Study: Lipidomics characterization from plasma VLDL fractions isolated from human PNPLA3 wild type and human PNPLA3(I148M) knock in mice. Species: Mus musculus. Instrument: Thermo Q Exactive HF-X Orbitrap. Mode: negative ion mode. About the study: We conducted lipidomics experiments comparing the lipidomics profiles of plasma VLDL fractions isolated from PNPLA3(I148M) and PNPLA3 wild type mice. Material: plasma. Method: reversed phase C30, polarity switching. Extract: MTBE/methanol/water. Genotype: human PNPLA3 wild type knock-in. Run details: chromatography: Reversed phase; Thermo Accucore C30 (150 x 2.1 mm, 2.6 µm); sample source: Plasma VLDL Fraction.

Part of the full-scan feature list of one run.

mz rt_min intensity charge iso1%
763.6059 22.55 8.9e4 - -
568.8919 22.55 7.4e4 - -
428.9637 22.57 2.0e5 - -
243.0604 22.57 1.0e5 - -
257.9394 22.57 1.0e5 - -
572.8877 22.57 8.1e4 - -
723.6864 22.58 1.9e5 1 56
586.8378 22.58 1.0e5 - -
606.8490 22.58 8.4e4 - -
511.4736 22.58 7.8e4 - -
542.4862 22.58 7.0e4 - -
668.6273 22.60 1.5e5 - -
247.0939 22.60 1.1e5 - -
269.1398 22.60 8.3e4 - -
308.9162 22.60 6.2e4 - -
797.6042 22.61 2.1e5 1 53
620.8644 22.61 9.4e4 - -
231.0485 22.61 7.7e4 - -
814.6024 22.63 1.4e5 - -
248.8309 22.63 1.2e5 - -
219.0983 22.63 7.5e4 - -
696.6592 22.64 1.2e5 - -
236.9298 22.64 9.8e4 - -
719.5877 22.66 1.2e5 - -
200.9189 22.66 9.2e4 - -
485.1620 22.66 8.2e4 - -
262.0751 22.69 2.3e5 - -
793.6309 22.69 1.3e5 - -
594.9634 22.70 1.1e5 - -
506.8719 22.70 8.2e4 - -
486.9523 22.72 7.1e4 - -
500.4391 22.73 2.9e5 - -
471.4046 22.73 1.3e5 - -
514.4549 22.73 8.9e4 - -
262.9894 22.75 1.5e5 - -
248.8270 22.75 1.2e5 - -
440.4196 22.75 1.1e5 - -
509.4941 22.76 3.0e5 - -
425.4005 22.76 2.4e5 1 30
224.8617 22.76 2.1e5 - -
535.9352 22.76 2.0e5 - -
735.7245 22.76 1.3e5 - -
472.9359 22.76 1.1e5 - -
315.1424 22.76 1.1e5 - -
588.8351 22.76 8.4e4 - -
427.1062 22.76 7.8e4 - -
731.6226 22.78 2.8e5 - -
264.9343 22.78 2.8e5 - -
308.9164 22.78 2.7e5 - -
402.9851 22.78 2.5e5 - -
385.9392 22.78 2.4e5 - -
401.9257 22.78 2.3e5 - -
332.9223 22.78 2.1e5 - -
204.9700 22.78 2.0e5 - -
455.1515 22.78 1.9e5 - -
507.8760 22.78 1.9e5 - -
301.0769 22.78 1.9e5 - -
294.9528 22.78 1.8e5 - -
278.1109 22.78 1.7e5 - -
365.1349 22.78 1.6e5 - -
327.0924 22.78 1.5e5 - -
567.5369 22.78 1.5e5 - -
400.1087 22.78 1.4e5 - -
262.1237 22.78 1.4e5 - -
691.6983 22.78 1.4e5 - -
536.8852 22.78 1.2e5 - -
304.1263 22.78 1.2e5 - -
375.1643 22.78 1.1e5 - -
456.8979 22.78 1.1e5 - -
297.0817 22.78 9.5e4 - -
524.5132 22.78 8.6e4 - -
467.9477 22.79 2.8e5 - -
371.9015 22.79 2.6e5 - -
367.9069 22.79 2.5e5 - -
226.9656 22.79 2.5e5 - -
321.9440 22.79 2.4e5 - -
218.0779 22.79 2.2e5 - -
402.8849 22.79 2.1e5 - -
439.8889 22.79 2.1e5 - -
400.9096 22.79 2.0e5 - -
386.1297 22.79 2.0e5 - -
446.9063 22.79 2.0e5 - -
225.8969 22.79 1.9e5 - -
300.0815 22.79 1.8e5 - -
276.1034 22.79 1.8e5 - -
435.8944 22.79 1.8e5 - -
362.9411 22.79 1.7e5 - -
208.0491 22.79 1.7e5 - -
762.6025 22.79 1.6e5 - -
212.9106 22.79 1.6e5 - -
296.8902 22.79 1.5e5 - -
357.0775 22.79 1.3e5 - -
239.0734 22.79 1.3e5 - -
356.9798 22.79 1.2e5 - -
393.1303 22.79 1.2e5 - -
264.0952 22.79 1.2e5 - -
371.1688 22.79 1.2e5 - -
253.9563 22.79 1.2e5 - -
294.0975 22.79 1.2e5 - -
404.9297 22.79 1.1e5 - -
391.8971 22.79 1.1e5 - -
323.0362 22.79 1.1e5 - -
248.8891 22.79 1.0e5 - -
418.0096 22.79 9.4e4 - -
300.1313 22.79 8.4e4 - -
346.9974 22.81 2.9e5 - -
333.9384 22.81 2.9e5 - -
237.0757 22.81 2.5e5 - -
397.3689 22.81 2.2e5 - -
376.9039 22.81 2.0e5 - -
314.1088 22.81 1.8e5 - -
489.9299 22.81 1.7e5 - -
593.5887 22.81 1.6e5 - -
454.4352 22.81 1.5e5 - -
265.9507 22.81 1.5e5 - -
705.7146 22.81 1.3e5 - -
385.1348 22.81 1.3e5 - -
503.8824 22.81 1.3e5 - -
290.1109 22.81 1.2e5 - -
414.9847 22.81 1.2e5 - -
384.1145 22.81 1.1e5 - -
341.1584 22.81 1.0e5 - -
471.1461 22.81 9.3e4 - -
595.5681 22.81 8.7e4 - -
735.5828 22.82 2.6e5 - -
421.9423 22.82 2.3e5 - -
253.0888 22.82 2.1e5 - -
279.0097 22.82 2.0e5 - -
292.0903 22.82 2.0e5 - -
343.9260 22.82 2.0e5 - -
578.8693 22.82 1.9e5 - -
313.0464 22.82 1.8e5 - -
470.9726 22.82 1.6e5 - -
468.8970 22.82 1.6e5 - -
557.9171 22.82 1.6e5 - -
364.8781 22.82 1.6e5 - -
341.1080 22.82 1.6e5 - -
444.8919 22.82 1.5e5 - -
267.0101 22.82 1.5e5 - -
298.8872 22.82 1.5e5 - -
469.9133 22.82 1.5e5 - -
457.9191 22.82 1.5e5 - -
257.1255 22.82 1.5e5 - -
482.4660 22.82 1.4e5 - -
538.9601 22.82 1.4e5 - -
286.1160 22.82 1.4e5 - -
744.5989 22.82 1.4e5 - -
651.6305 22.82 1.3e5 - -
707.6933 22.82 1.3e5 - -
375.1520 22.82 1.3e5 - -
246.1209 22.82 1.2e5 - -
748.6201 22.82 1.2e5 - -
317.0821 22.82 1.2e5 - -
291.0869 22.82 1.1e5 - -
250.1589 22.82 1.0e5 - -
277.0715 22.82 9.8e4 - -
336.1085 22.82 9.4e4 - -
361.1482 22.82 9.3e4 - -
210.0460 22.82 6.2e4 - -
510.8818 22.84 2.8e5 - -
523.5100 22.84 2.7e5 - -
649.6510 22.84 2.0e5 - -
455.4112 22.84 1.9e5 - -
607.6043 22.84 1.8e5 - -
511.4736 22.84 1.5e5 - -
623.5994 22.84 1.5e5 - -
427.1564 22.84 1.4e5 - -
679.6617 22.84 1.3e5 - -
724.8731 22.84 1.2e5 - -
719.7291 22.84 1.2e5 - -
496.4826 22.84 1.1e5 - -
255.1098 22.84 1.1e5 - -
329.0972 22.84 9.2e4 - -
664.6708 22.84 8.2e4 - -
301.5276 22.84 8.1e4 - -
537.5260 22.85 2.2e5 - -
411.3847 22.85 2.1e5 - -
325.1844 22.85 1.8e5 - -
468.4509 22.85 1.5e5 - -
329.1583 22.85 1.4e5 - -
539.5054 22.85 1.3e5 - -
383.3535 22.85 1.1e5 - -
556.8722 22.85 9.9e4 - -
646.8568 22.85 9.4e4 - -
399.1500 22.85 8.8e4 - -
311.1691 22.86 1.7e5 - -
293.1026 22.86 1.2e5 - -
737.5819 22.86 1.2e5 - -
237.0875 22.86 7.6e4 - -
236.1055 22.88 1.3e5 - -
719.5874 22.88 1.2e5 - -
570.5170 22.89 7.8e4 - -
542.8553 22.89 6.9e4 - -
482.9577 22.91 1.6e5 - -
458.8943 22.91 1.2e5 - -
529.4720 22.91 8.6e4 - -
679.6622 22.92 9.5e4 - -
486.4229 22.94 1.1e5 - -
248.7292 22.95 1.4e5 - -
428.9637 22.97 2.1e5 - -
249.0229 22.97 1.2e5 - -
304.1264 22.97 1.1e5 - -
231.0483 22.97 8.7e4 - -
486.9521 22.97 8.5e4 - -
863.8438 22.97 8.3e4 - -
543.0273 22.98 2.9e5 - -
466.9444 22.98 9.2e4 - -
361.1482 23.00 1.1e5 - -
522.9107 23.00 1.0e5 - -
301.5247 23.00 9.2e4 - -
567.5370 23.00 8.7e4 - -
277.1442 23.00 7.0e4 - -
239.1294 23.00 6.8e4 - -
227.1150 23.00 6.7e4 - -
852.9644 23.01 1.5e5 - -
751.7178 23.01 1.4e5 - -
472.9113 23.01 9.9e4 - -
542.4861 23.01 9.3e4 - -
492.8559 23.01 8.5e4 - -
807.7798 23.01 6.9e4 - -
202.9178 23.03 1.0e5 - -
221.1542 23.03 9.8e4 - -
208.0724 23.03 6.5e4 - -
294.1793 23.04 1.2e5 - -
372.1267 23.04 8.5e4 - -
282.0871 23.04 8.1e4 - -
536.8848 23.04 7.0e4 - -
513.4514 23.06 2.9e5 - -
386.1298 23.06 1.3e5 - -
506.8727 23.06 9.0e4 - -
625.5768 23.06 9.0e4 - -
539.5053 23.06 8.8e4 - -
248.9493 23.07 2.7e5 - -
690.9553 23.07 1.8e5 - -
723.6866 23.07 1.8e5 - -
323.0360 23.07 1.0e5 - -
514.9215 23.07 9.1e4 - -
248.8300 23.09 1.2e5 - -
225.8968 23.09 8.8e4 - -
250.9806 23.10 1.2e5 - -
597.5459 23.10 1.2e5 - -
378.9186 23.10 1.0e5 - -
514.4547 23.10 8.8e4 - -
471.4044 23.12 1.5e5 - -
525.4714 23.12 8.3e4 - -
301.5260 23.12 8.2e4 - -
264.0953 23.12 7.9e4 - -
346.8725 23.13 1.2e5 - -
246.1211 23.13 9.9e4 - -
327.0926 23.13 8.2e4 - -
248.9371 23.15 1.7e5 - -
542.8553 23.15 8.4e4 - -
724.6898 23.16 9.4e4 - -
719.5875 23.16 8.4e4 - -
696.6586 23.18 1.2e5 - -
213.0990 23.18 8.5e4 - -
854.9629 23.18 7.7e4 - -
407.1456 23.19 7.0e4 - -
224.8648 23.21 1.9e5 - -
344.0910 23.22 1.1e5 - -
269.1400 23.22 9.9e4 - -
317.9654 23.22 7.4e4 - -
737.5806 23.22 7.3e4 - -
209.9265 23.22 6.4e4 - -
385.1348 23.24 8.6e4 - -
427.1564 23.24 8.1e4 - -
542.4858 23.24 7.5e4 - -
248.8291 23.27 1.1e5 - -
250.9643 23.27 7.6e4 - -
345.9827 23.27 6.1e4 - -
219.0983 23.28 8.8e4 - -
402.9852 23.28 7.4e4 - -
297.0817 23.28 7.3e4 - -
428.1016 23.30 1.1e5 - -
249.2137 23.30 9.9e4 - -
250.1588 23.30 8.7e4 - -
635.6348 23.30 8.0e4 - -
556.8717 23.30 7.4e4 - -
303.1316 23.33 1.1e5 - -
468.4509 23.33 9.4e4 - -
294.9530 23.33 7.9e4 - -
334.9975 23.33 7.6e4 - -
248.9971 23.34 2.6e5 - -
236.1056 23.34 1.1e5 - -
266.9104 23.34 9.8e4 - -
570.8901 23.34 9.3e4 - -
325.0341 23.34 8.9e4 - -
331.1128 23.34 8.6e4 - -
300.1316 23.34 7.7e4 - -
506.8728 23.34 7.4e4 - -
286.1160 23.34 7.1e4 - -
341.1583 23.34 6.7e4 - -
344.0910 23.36 1.1e5 - -
852.9645 23.36 1.0e5 - -
440.4195 23.36 1.0e5 - -
863.8433 23.36 9.7e4 - -
262.1237 23.36 9.4e4 - -
779.7488 23.36 8.8e4 - -
622.8607 23.36 7.9e4 - -
224.8621 23.37 1.6e5 - -
384.0835 23.37 1.3e5 - -
257.9395 23.37 1.1e5 - -
246.1211 23.37 8.9e4 - -
208.0724 23.37 8.6e4 - -
247.7959 23.37 8.5e4 - -
237.0877 23.37 8.3e4 - -
248.9494 23.39 2.5e5 - -
248.9377 23.39 2.1e5 - -
793.6299 23.39 1.3e5 - -
253.0890 23.39 1.0e5 - -
221.1541 23.39 8.1e4 - -
276.1037 23.40 1.2e5 - -
200.9190 23.40 9.3e4 - -
371.1687 23.40 7.7e4 - -
229.1081 23.40 7.4e4 - -
229.9158 23.41 9.6e4 - -
640.5956 23.43 1.8e5 - -
267.0105 23.43 1.0e5 - -
421.1093 23.43 7.5e4 - -
249.1497 23.45 1.1e5 - -
315.1425 23.45 1.1e5 - -
285.9673 23.45 1.0e5 - -
710.6501 23.46 9.6e4 - -
308.9161 23.46 7.8e4 - -
840.9456 23.48 7.1e4 - -
294.9532 23.48 6.7e4 - -
736.5857 23.49 1.4e5 - -
224.8665 23.49 1.3e5 - -
467.9483 23.49 9.3e4 - -
485.1617 23.49 9.3e4 - -
301.5259 23.49 9.1e4 - -
482.9575 23.50 1.4e5 - -
247.0940 23.50 1.1e5 - -
572.8877 23.50 1.0e5 - -
579.5723 23.50 7.5e4 - -
231.0484 23.50 7.1e4 - -
570.5172 23.52 9.5e4 - -
219.0983 23.52 9.4e4 - -
807.7805 23.52 7.1e4 - -
719.5869 23.53 9.7e4 - -
262.0750 23.55 2.6e5 - -
348.8700 23.55 1.0e5 - -
556.8710 23.55 9.6e4 - -
325.0342 23.55 7.8e4 - -
466.9447 23.56 9.7e4 - -
378.9182 23.56 8.3e4 - -
691.6972 23.56 7.6e4 - -
249.0018 23.58 2.9e5 - -
797.6033 23.58 2.4e5 - -
300.9762 23.58 9.7e4 - -
264.9344 23.58 9.5e4 - -
385.1345 23.58 8.8e4 - -
529.4728 23.58 7.7e4 - -
282.0873 23.58 6.8e4 - -
606.8486 23.59 8.3e4 - -
229.9374 23.61 9.7e4 - -
511.4736 23.61 8.1e4 - -
250.9640 23.62 1.0e5 - -
620.8641 23.62 9.6e4 - -
386.1298 23.64 1.4e5 - -
551.5411 23.64 7.7e4 - -
255.1097 23.64 7.6e4 - -
390.8707 23.65 1.1e5 - -
646.8575 23.65 7.7e4 - -
507.8761 23.65 7.2e4 - -
344.0912 23.67 9.6e4 - -
286.1159 23.67 8.2e4 - -
744.5974 23.67 6.9e4 - -
341.1584 23.67 6.9e4 - -
402.9848 23.67 6.1e4 - -
756.9456 23.68 1.3e5 - -
247.0939 23.70 1.0e5 - -
315.1423 23.70 6.5e4 - -
594.9638 23.71 1.2e5 - -
514.4546 23.71 6.4e4 - -
371.1687 23.73 1.1e5 - -
421.9426 23.73 9.1e4 - -
597.5458 23.74 1.4e5 - -
248.7297 23.74 1.3e5 - -
702.5879 23.74 9.5e4 - -
249.0140 23.74 9.2e4 - -
454.4352 23.74 8.9e4 - -
584.9065 23.74 8.7e4 - -
468.4511 23.74 6.9e4 - -
208.0492 23.74 6.4e4 - -
248.9491 23.75 1.8e5 - -
384.0837 23.75 1.0e5 - -
399.9599 23.75 9.9e4 - -
482.4662 23.75 8.2e4 - -
510.4974 23.75 7.2e4 - -
486.4236 23.77 9.6e4 - -
362.8758 23.77 9.0e4 - -
257.1255 23.80 1.4e5 - -
696.6585 23.80 1.2e5 - -
333.9384 23.80 9.1e4 - -
358.0864 23.80 8.9e4 - -
458.8948 23.80 8.8e4 - -
852.9645 23.80 7.9e4 - -
282.0872 23.80 6.8e4 - -
219.0983 23.81 1.0e5 - -
